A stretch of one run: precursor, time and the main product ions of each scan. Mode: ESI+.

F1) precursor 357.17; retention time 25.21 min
ProductMz	height (%)
297.278	6
301.135	100
302.071	15
312.176	5
315.160	7
338.164	9
339.222	21
341.094	10
342.182	5

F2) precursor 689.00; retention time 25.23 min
ProductMz	height (%)
291.186	25
317.346	25
339.255	37
407.206	49
433.190	34
493.194	57
528.136	27
542.323	25
575.097	32
604.201	32
633.236	61
653.148	36
670.298	100
670.887	27

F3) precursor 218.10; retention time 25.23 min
ProductMz	height (%)
126.030	44
148.914	16
156.104	18
160.133	18
167.934	64
172.075	17
176.101	57
177.028	62
186.106	36
189.101	45
190.030	60
200.090	100
201.140	33
203.178	39

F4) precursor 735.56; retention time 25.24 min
ProductMz	height (%)
385.905	35
419.154	31
430.385	30
438.212	39
459.140	41
461.139	35
541.671	42
563.305	37
607.304	33
669.580	49
674.077	43
688.789	67
699.332	48
717.240	100

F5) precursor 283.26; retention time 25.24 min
ProductMz	height (%)
149.103	8
177.058	7
213.241	11
215.162	6
229.110	6
237.280	8
241.252	12
247.125	25
251.113	32
253.302	8
255.081	6
256.219	5
265.068	100
266.129	14

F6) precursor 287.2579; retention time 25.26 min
ProductMz	height (%)
163.128	6
173.006	9
204.089	5
205.052	6
217.007	5
227.086	6
229.052	8
240.964	11
242.179	12
243.243	8
245.069	25
259.153	13
269.142	100
270.024	8

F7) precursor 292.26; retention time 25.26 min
ProductMz	height (%)
219.159	100
246.138	5
264.161	6
274.148	26
274.941	9

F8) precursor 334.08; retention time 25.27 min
ProductMz	height (%)
231.169	8
232.112	13
258.178	12
262.135	13
275.178	8
280.341	13
287.158	17
289.176	13
290.252	17
291.974	9
301.276	10
306.378	10
315.137	26
316.121	100

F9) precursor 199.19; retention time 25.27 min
ProductMz	height (%)
84.040	16
92.890	14
95.081	16
96.016	18
96.891	28
98.022	15
111.124	20
129.088	14
139.022	89
152.873	13
155.042	16
157.079	25
181.089	100
182.086	18

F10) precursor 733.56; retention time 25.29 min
ProductMz	height (%)
383.364	16
391.305	18
421.062	16
480.929	17
496.666	21
501.965	26
559.594	15
587.719	26
605.285	17
619.437	15
665.537	19
679.140	25
689.387	34
715.442	100

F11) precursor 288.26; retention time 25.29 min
ProductMz	height (%)
161.207	10
228.125	12
229.155	12
230.118	11
242.260	18
245.184	19
246.132	12
247.097	17
252.101	13
256.203	8
257.128	9
270.281	100
271.154	30
271.874	17

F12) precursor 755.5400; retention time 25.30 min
ProductMz	height (%)
403.392	4
474.203	6
571.174	7
572.427	17
590.199	5
606.067	5
669.313	7
686.679	10
695.354	9
696.469	100
711.353	12
737.056	6
738.048	9
755.533	6

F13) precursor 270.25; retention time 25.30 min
ProductMz	height (%)
214.043	6
220.158	46
226.126	5
228.140	5
237.154	6
238.132	100
242.161	8
252.218	16
253.238	8

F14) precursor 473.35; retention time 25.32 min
ProductMz	height (%)
344.971	10
405.153	11
411.362	7
413.274	56
427.072	11
428.204	12
429.469	13
430.201	10
430.754	17
431.343	100
437.042	11
454.698	9
455.284	16
456.260	20

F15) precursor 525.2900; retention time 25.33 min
ProductMz	height (%)
321.901	29
364.989	20
405.391	29
442.411	27
446.319	15
457.216	30
479.065	22
481.178	56
484.179	16
497.261	28
506.912	100
507.586	20
508.144	26
510.129	15

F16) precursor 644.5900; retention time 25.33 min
ProductMz	height (%)
302.166	28
431.410	32
460.878	62
548.708	73
570.144	39
573.029	38
576.397	33
582.315	97
583.406	62
599.165	28
608.811	100
626.823	90
627.556	38
629.584	30

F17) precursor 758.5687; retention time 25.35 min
ProductMz	height (%)
408.073	42
533.480	30
597.160	35
605.262	31
621.751	27
655.078	74
690.185	31
696.490	50
713.047	30
714.563	30
722.184	31
731.057	36
741.167	100
741.817	79

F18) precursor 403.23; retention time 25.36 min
ProductMz	height (%)
268.936	5
272.837	10
328.915	100
343.264	4
360.963	16
385.083	18
403.235	12

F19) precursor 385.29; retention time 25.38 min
ProductMz	height (%)
201.091	5
303.362	3
313.066	3
322.285	2
325.042	5
339.112	4
339.723	3
341.276	3
343.346	2
349.223	9
357.087	6
367.082	25
368.176	3
385.287	100

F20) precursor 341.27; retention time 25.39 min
ProductMz	height (%)
174.068	6
256.219	6
281.301	9
283.178	6
285.086	12
295.080	9
297.165	17
299.195	17
309.341	10
311.142	8
313.158	14
323.132	100
324.106	26
326.324	11

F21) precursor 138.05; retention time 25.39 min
ProductMz	height (%)
56.072	7
81.002	5
82.007	15
83.965	4
96.002	100
96.948	60
109.125	4
110.038	31
111.111	4
120.038	49
120.963	36
123.012	7

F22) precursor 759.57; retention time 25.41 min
ProductMz	height (%)
331.202	44
374.009	44
388.059	39
429.183	50
564.307	36
576.150	37
614.313	40
619.393	46
678.948	54
698.846	43
721.269	73
723.116	100
727.225	46
741.362	70

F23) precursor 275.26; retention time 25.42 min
ProductMz	height (%)
88.889	26
106.903	100
135.028	15
179.142	14
216.171	25
229.188	23
230.033	22
231.122	21
232.041	13
233.078	24
239.163	37
247.138	42
257.187	99
258.119	72

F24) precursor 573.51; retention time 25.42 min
ProductMz	height (%)
269.192	19
286.970	17
324.212	18
427.129	17
453.229	16
467.209	16
489.267	13
513.022	26
529.221	35
534.287	20
537.517	14
555.136	100
556.428	49
563.862	23

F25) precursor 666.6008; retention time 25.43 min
ProductMz	height (%)
333.046	36
368.322	60
378.118	28
383.272	100
463.146	39
504.854	70
565.510	43
586.944	87
587.724	34
598.917	29
602.934	42
606.032	66
619.789	48
649.236	58

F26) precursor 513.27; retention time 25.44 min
ProductMz	height (%)
241.142	27
295.120	72
296.310	22
316.228	15
319.007	19
441.274	100
445.459	23
451.230	19
467.367	20
469.452	59
485.389	36
486.686	27
495.335	96
496.056	35

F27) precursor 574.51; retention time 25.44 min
ProductMz	height (%)
269.946	34
295.174	22
325.404	32
397.318	26
446.280	27
499.268	40
515.385	22
516.181	21
528.460	42
529.251	28
530.379	22
538.987	24
556.095	100
557.177	44

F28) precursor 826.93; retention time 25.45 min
ProductMz	height (%)
282.278	45
332.090	32
411.092	25
478.219	32
533.068	22
583.896	39
631.949	26
730.366	32
741.180	78
780.290	54
783.745	31
807.763	31
808.341	52
809.075	100

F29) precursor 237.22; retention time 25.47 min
ProductMz	height (%)
80.971	5
94.964	4
121.098	7
122.996	5
135.100	6
136.962	5
149.060	6
163.031	10
176.943	7
178.057	4
219.120	100

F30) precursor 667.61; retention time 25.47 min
ProductMz	height (%)
257.124	61
353.422	45
408.199	79
464.225	39
502.068	65
526.738	51
538.300	64
551.429	90
582.313	45
625.119	74
631.378	76
635.268	100
643.223	47
649.673	73

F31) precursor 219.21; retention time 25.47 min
ProductMz	height (%)
107.062	8
109.110	6
121.146	27
123.103	14
134.954	40
149.117	40
163.089	42
176.096	6
177.169	15
191.043	16
201.168	33
202.097	19
203.139	100
205.122	6

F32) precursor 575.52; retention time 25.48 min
ProductMz	height (%)
414.172	21
431.435	23
472.962	28
507.261	37
513.062	21
514.465	19
515.342	38
516.283	33
529.007	34
530.631	28
532.219	28
556.764	30
557.330	100
558.093	81

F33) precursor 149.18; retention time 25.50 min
ProductMz	height (%)
80.883	94
90.866	10
93.048	45
93.967	4
95.115	12
107.044	100
108.045	62
120.890	93
131.074	85
132.009	22

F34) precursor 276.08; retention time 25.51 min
ProductMz	height (%)
164.022	17
189.057	14
203.136	16
204.181	13
216.172	20
217.073	15
230.168	17
231.040	13
232.149	30
233.158	16
234.076	18
256.989	35
258.080	100
259.034	29

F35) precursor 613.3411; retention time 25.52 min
ProductMz	height (%)
409.333	31
428.777	74
463.664	28
511.296	36
527.474	29
544.716	33
554.738	45
568.319	43
569.438	68
571.435	41
580.676	32
595.215	100
596.300	34
611.402	33

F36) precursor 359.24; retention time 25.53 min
ProductMz	height (%)
200.200	8
215.249	8
286.352	9
297.213	9
299.216	17
313.068	17
314.278	9
315.086	15
316.275	12
327.140	17
331.211	27
331.918	12
341.076	100
342.032	20

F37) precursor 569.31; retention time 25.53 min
ProductMz	height (%)
331.285	24
353.395	25
465.426	28
480.310	26
487.954	40
489.213	27
509.035	34
523.081	50
525.244	30
526.343	64
541.316	28
550.491	42
551.076	100
551.647	38

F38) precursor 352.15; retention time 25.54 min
ProductMz	height (%)
206.163	9
252.233	7
291.201	6
293.252	11
294.809	5
306.164	9
307.982	7
310.180	11
317.256	6
324.241	17
333.237	19
334.113	100
335.032	12
337.407	6

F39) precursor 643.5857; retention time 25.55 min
ProductMz	height (%)
375.309	16
398.008	15
522.395	19
539.078	14
569.402	18
571.462	15
581.669	24
598.116	18
599.546	54
602.222	21
606.974	25
625.234	100
626.137	34
626.900	19

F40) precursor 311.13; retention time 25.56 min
ProductMz	height (%)
142.858	100
283.216	5
293.072	20
293.741	4

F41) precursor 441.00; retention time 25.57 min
ProductMz	height (%)
241.062	12
313.253	10
369.073	18
379.102	22
381.995	14
384.211	12
395.101	10
397.157	44
399.233	16
410.472	13
422.160	56
423.174	100
425.118	10
440.999	13

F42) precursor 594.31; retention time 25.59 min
ProductMz	height (%)
288.251	49
293.168	37
309.162	40
321.267	57
387.901	37
407.983	43
436.892	75
488.685	38
505.105	43
515.814	40
551.368	37
575.722	100
576.456	92
577.535	48

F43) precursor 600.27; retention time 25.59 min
ProductMz	height (%)
311.086	100
312.063	32
313.363	4
431.210	11
541.113	4
541.937	6
582.222	4
583.318	9

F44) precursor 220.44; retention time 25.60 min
ProductMz	height (%)
149.912	16
160.948	12
162.099	14
164.202	17
175.102	17
176.088	28
177.046	17
177.974	43
178.973	22
192.227	30
193.064	16
202.096	100
203.116	76
204.103	50

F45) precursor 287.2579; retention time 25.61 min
ProductMz	height (%)
237.124	7
242.157	5
245.145	6
255.197	100
269.142	35
270.131	12

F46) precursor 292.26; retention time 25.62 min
ProductMz	height (%)
219.104	100
232.168	5
236.159	5
248.210	6
249.166	4
250.081	6
264.292	7
265.162	6
274.189	25
275.161	6

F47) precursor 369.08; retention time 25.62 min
ProductMz	height (%)
271.100	5
309.218	8
311.139	100
325.002	7
327.116	6
340.193	4
341.236	4
350.287	14
351.110	30
352.130	8

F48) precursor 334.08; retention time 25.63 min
ProductMz	height (%)
272.192	12
275.215	11
276.083	11
287.043	16
288.131	21
289.180	21
292.105	13
297.236	14
305.163	11
306.056	17
315.158	43
316.159	100
317.025	20
318.254	11

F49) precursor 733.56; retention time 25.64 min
ProductMz	height (%)
311.165	19
403.303	20
458.405	18
480.181	23
503.842	18
571.512	32
597.614	33
605.449	22
649.654	18
697.529	42
702.081	25
705.299	19
715.285	100
724.472	29

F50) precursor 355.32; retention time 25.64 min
ProductMz	height (%)
257.068	5
295.265	7
296.333	7
310.074	8
311.117	7
312.147	5
313.167	100
314.190	99
319.048	5
328.067	6
331.160	25
332.205	31
337.185	46
338.216	24

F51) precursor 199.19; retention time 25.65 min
ProductMz	height (%)
80.980	17
83.048	33
96.102	24
97.047	22
97.914	30
110.023	20
110.921	25
122.025	11
139.044	80
144.048	18
157.041	24
171.073	26
181.134	100
182.139	26

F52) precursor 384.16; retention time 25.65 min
ProductMz	height (%)
229.254	10
256.225	10
258.064	7
291.339	7
298.020	9
324.065	6
340.127	8
340.963	11
348.392	9
354.032	21
356.242	19
365.101	10
366.033	100
367.156	14

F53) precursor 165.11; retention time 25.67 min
ProductMz	height (%)
58.994	11
82.899	22
95.050	6
109.086	9
123.082	23
123.959	100
136.962	22
137.982	5
148.085	90

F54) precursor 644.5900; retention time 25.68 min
ProductMz	height (%)
292.095	31
323.214	64
361.424	32
368.170	38
406.948	22
490.488	25
494.469	28
597.907	36
609.098	23
616.144	39
617.353	61
626.190	100
627.314	61
629.400	30

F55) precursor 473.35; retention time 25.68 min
ProductMz	height (%)
311.098	5
323.114	6
411.897	4
413.229	67
413.938	6
415.287	6
426.083	5
429.243	10
431.161	100
437.356	6
445.228	6
453.998	5
455.135	26
456.143	9

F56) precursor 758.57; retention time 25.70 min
ProductMz	height (%)
306.171	71
401.237	64
470.152	46
481.129	49
492.256	54
639.226	49
676.594	78
677.249	44
700.609	71
701.265	41
722.083	50
730.441	100
740.260	94
741.352	79

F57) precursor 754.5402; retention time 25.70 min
ProductMz	height (%)
571.395	12
694.798	5
695.344	100
736.414	6

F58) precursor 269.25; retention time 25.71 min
ProductMz	height (%)
123.092	8
170.931	8
195.126	23
199.149	7
213.156	9
219.117	40
223.086	17
227.099	15
233.131	11
237.205	100
241.044	21
251.065	96
252.219	31
253.984	8

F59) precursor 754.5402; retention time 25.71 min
ProductMz	height (%)
417.221	7
466.199	6
572.641	14
573.497	7
631.495	7
648.450	7
676.099	18
695.381	20
696.481	100
699.338	6
709.354	7
711.316	12
719.291	8
754.531	9

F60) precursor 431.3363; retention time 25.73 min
ProductMz	height (%)
385.082	5
413.233	100

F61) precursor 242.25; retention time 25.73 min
ProductMz	height (%)
88.078	11
102.137	15
109.035	8
174.077	10
181.949	8
183.154	13
196.165	9
198.148	18
200.195	18
214.141	30
215.190	9
224.119	100
224.967	29
227.042	12

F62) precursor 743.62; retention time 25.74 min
ProductMz	height (%)
409.406	21
509.325	16
573.163	19
580.081	17
615.083	23
670.823	24
685.539	45
697.388	18
699.287	28
700.335	29
705.567	27
707.186	17
725.305	100
726.359	23

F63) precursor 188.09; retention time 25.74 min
ProductMz	height (%)
84.007	5
89.000	8
110.994	8
125.941	42
127.930	14
145.180	11
145.959	25
155.998	6
160.174	16
169.877	100

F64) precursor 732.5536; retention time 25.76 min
ProductMz	height (%)
443.253	13
448.033	26
463.996	13
476.256	25
511.999	13
575.117	12
580.344	14
588.089	15
622.091	13
660.245	13
686.028	16
688.224	13
700.651	13
714.467	100

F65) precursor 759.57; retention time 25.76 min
ProductMz	height (%)
428.064	100
453.013	48
457.498	50
460.909	37
477.032	52
605.398	46
613.449	65
639.561	98
677.231	54
681.870	47
691.746	44
730.645	56
740.845	56
741.615	82

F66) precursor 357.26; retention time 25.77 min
ProductMz	height (%)
277.087	94
278.221	28
287.278	13
297.159	14
298.126	27
311.093	18
312.200	20
314.147	40
315.156	42
316.313	20
325.338	16
330.286	14
339.093	100
340.131	62

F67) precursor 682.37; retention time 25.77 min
ProductMz	height (%)
307.980	16
349.224	38
377.085	18
463.306	21
492.190	28
602.014	17
622.388	16
638.272	50
640.362	24
652.414	53
663.549	17
664.199	100
665.160	35
668.415	23

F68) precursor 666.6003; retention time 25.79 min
ProductMz	height (%)
342.207	53
356.229	52
405.301	59
523.144	52
538.880	75
553.630	62
598.884	54
607.363	47
610.244	71
621.025	77
623.016	57
630.237	70
634.036	52
649.429	100

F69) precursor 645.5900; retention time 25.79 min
ProductMz	height (%)
271.237	28
429.105	28
437.243	39
457.365	49
518.118	46
525.325	42
562.198	35
563.003	69
583.333	35
585.304	24
588.088	37
599.430	91
609.409	65
627.234	100

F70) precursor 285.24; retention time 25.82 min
ProductMz	height (%)
213.113	4
226.135	10
229.059	5
240.215	5
242.080	4
249.113	6
253.150	100
257.146	8
258.173	6
267.071	37
268.143	9
270.825	9

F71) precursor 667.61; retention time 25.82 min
ProductMz	height (%)
334.141	23
448.425	24
449.465	25
486.029	20
505.090	23
539.187	21
541.139	31
548.983	24
571.985	26
587.390	40
621.376	29
631.126	35
648.838	53
650.367	100

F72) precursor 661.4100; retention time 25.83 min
ProductMz	height (%)
462.531	33
476.582	33
534.448	30
541.043	32
541.574	27
543.144	48
548.243	72
581.379	28
589.427	63
590.565	87
593.135	58
625.275	54
642.599	95
643.232	100

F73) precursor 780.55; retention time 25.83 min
ProductMz	height (%)
459.203	9
462.067	8
471.084	31
500.513	9
597.641	12
620.379	13
651.733	13
652.447	10
660.425	9
663.952	8
721.545	100
724.197	8
752.489	14
762.197	10

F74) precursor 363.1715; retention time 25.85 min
ProductMz	height (%)
235.132	4
251.008	100
303.070	5
305.291	7
316.105	7
317.118	6
318.140	6
335.300	5
344.206	11
344.997	48
346.135	11
347.901	6

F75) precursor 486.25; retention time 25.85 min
ProductMz	height (%)
245.092	13
251.013	33
343.375	16
372.017	15
388.160	16
395.848	13
426.276	37
441.068	15
442.276	52
444.999	30
458.071	23
467.285	64
468.012	100
469.207	41

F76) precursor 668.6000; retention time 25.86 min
ProductMz	height (%)
423.999	38
507.215	42
519.968	41
553.050	28
570.009	27
581.233	27
588.245	42
595.760	47
608.315	31
623.671	30
638.644	28
650.081	47
650.799	54
651.523	100

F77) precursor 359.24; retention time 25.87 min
ProductMz	height (%)
187.208	10
188.222	9
273.301	17
274.140	8
291.237	9
300.129	10
313.221	10
314.261	22
315.272	31
316.270	12
328.231	8
340.243	27
341.170	100
342.193	23

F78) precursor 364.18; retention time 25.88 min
ProductMz	height (%)
248.152	29
251.122	27
252.099	43
304.235	19
305.001	17
318.231	17
321.228	26
322.226	22
328.289	22
334.961	17
336.050	16
345.221	42
346.149	100
347.228	39

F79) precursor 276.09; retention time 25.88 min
ProductMz	height (%)
203.137	16
215.197	13
216.053	28
230.231	37
231.183	14
231.968	28
233.073	23
234.284	35
244.051	15
247.230	34
248.122	35
257.049	27
258.044	100
259.149	20

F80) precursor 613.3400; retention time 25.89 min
ProductMz	height (%)
340.030	12
444.522	11
486.185	13
515.427	26
531.594	9
550.966	10
567.126	9
569.253	33
570.359	16
576.638	11
595.121	100
596.112	17
598.938	13
599.575	17

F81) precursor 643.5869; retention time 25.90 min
ProductMz	height (%)
336.080	17
341.240	17
370.154	15
375.075	30
421.259	28
513.392	26
576.413	17
585.398	59
599.382	21
601.626	20
606.950	38
611.990	18
625.119	100
626.470	26

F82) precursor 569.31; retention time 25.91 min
ProductMz	height (%)
330.222	14
368.161	15
419.321	29
423.169	24
439.179	16
444.138	15
482.223	22
508.419	17
512.930	16
525.311	31
526.381	33
533.285	27
551.194	100
552.013	18

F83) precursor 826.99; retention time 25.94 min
ProductMz	height (%)
240.197	30
289.095	39
481.077	41
507.397	38
553.380	39
650.431	30
699.344	59
753.375	74
782.449	51
785.068	43
791.606	61
796.452	60
798.984	43
809.514	100

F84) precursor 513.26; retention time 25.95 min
ProductMz	height (%)
241.122	16
295.179	54
433.112	13
441.180	100
442.266	17
445.104	12
453.393	12
455.202	11
467.105	13
469.287	40
470.206	19
471.217	13
495.055	77
496.544	22

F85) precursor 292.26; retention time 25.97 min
ProductMz	height (%)
219.165	100
234.095	5
246.086	6
248.216	5
265.167	4
274.093	22
275.100	6

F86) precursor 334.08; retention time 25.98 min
ProductMz	height (%)
263.176	2
271.063	2
274.286	2
275.192	2
287.071	3
288.191	4
289.294	4
290.276	3
291.327	1
305.103	1
306.284	2
315.192	8
316.227	14
334.084	100

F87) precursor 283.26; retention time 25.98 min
ProductMz	height (%)
149.054	7
223.278	8
224.185	8
227.036	8
237.043	21
239.248	12
242.001	12
247.244	13
255.274	17
256.112	7
265.165	100
266.030	13
267.208	7
268.047	7

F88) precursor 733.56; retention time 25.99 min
ProductMz	height (%)
377.982	22
403.410	19
413.118	26
437.001	20
449.187	19
455.026	31
476.395	31
483.189	30
502.266	20
559.233	20
605.653	23
612.910	19
715.187	100
718.839	26

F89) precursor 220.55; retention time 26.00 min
ProductMz	height (%)
160.097	11
161.094	12
163.997	12
174.067	13
175.064	14
176.055	18
178.057	16
179.077	21
180.069	14
192.092	25
193.109	15
202.125	100
203.067	61
204.123	26

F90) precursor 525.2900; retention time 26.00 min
ProductMz	height (%)
296.979	16
381.151	18
427.182	18
461.190	22
463.246	22
464.956	17
481.113	34
482.241	15
483.359	21
489.363	17
493.176	29
506.499	19
507.282	100
508.203	22

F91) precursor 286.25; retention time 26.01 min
ProductMz	height (%)
226.234	13
227.064	15
236.152	14
240.090	22
241.200	16
242.120	22
244.030	18
254.054	100
258.071	12
259.043	12
268.103	78
268.933	16
270.200	11
272.001	12

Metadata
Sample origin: Ircinia campana
Mass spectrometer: 7T LTQ FT Ultra, Thermo Fisher Scientific
Treatment: exhalent seawater
Method: reverse phase LC, positive ESI, FT-ICR
Setting: near-shore hard bottom reef
Material: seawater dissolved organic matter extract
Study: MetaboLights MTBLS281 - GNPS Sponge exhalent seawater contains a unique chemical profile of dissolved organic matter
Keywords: Coral reef sea water
